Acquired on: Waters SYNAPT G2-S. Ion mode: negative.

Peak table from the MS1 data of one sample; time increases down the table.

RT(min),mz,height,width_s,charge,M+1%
12.40,156.057,4.9e2,64,-,-
12.40,837.588,4.4e2,24,-,-
12.40,847.647,2.6e2,15,-,-
12.40,839.606,2.4e2,22,-,-
12.40,913.737,2.4e2,28,-,-
12.42,991.742,6.3e2,12,1,43
12.42,980.775,5.7e2,86,-,-
12.42,909.730,4.2e2,24,-,-
12.42,396.890,4.0e2,43,-,-
12.42,973.741,3.2e2,20,-,-
12.42,227.105,2.6e2,30,-,-
12.42,995.770,2.6e2,14,-,-
12.45,977.802,5.7e2,25,-,-
12.45,1190.961,5.0e2,15,-,-
12.45,89.024,4.7e2,36,-,-
12.45,646.543,4.4e2,27,-,-
12.45,800.510,4.2e2,31,-,-
12.45,742.557,4.0e2,8,-,-
12.45,987.801,3.9e2,10,-,-
12.45,933.738,3.8e2,22,-,-
12.45,647.528,3.6e2,20,-,-
12.45,187.942,3.6e2,14,-,-
12.45,941.731,3.2e2,12,-,-
12.45,988.672,3.2e2,15,-,-
12.45,950.767,3.1e2,18,-,-
12.45,798.722,2.9e2,13,-,-
12.45,146.924,2.8e2,17,-,-
12.45,921.699,2.7e2,10,-,-
12.45,867.527,2.6e2,15,-,-
12.45,663.487,2.5e2,13,-,-
12.45,262.912,2.4e2,17,-,-
12.45,844.541,2.1e2,9,-,-
12.45,813.581,2.0e2,15,-,-
12.48,801.497,6.3e2,18,-,-
12.48,928.741,4.5e2,11,-,-
12.48,947.707,3.9e2,12,-,-
12.48,187.097,3.8e2,57,-,-
12.48,720.574,3.6e2,55,-,-
12.48,911.489,3.5e2,45,-,-
12.48,852.561,2.9e2,15,-,-
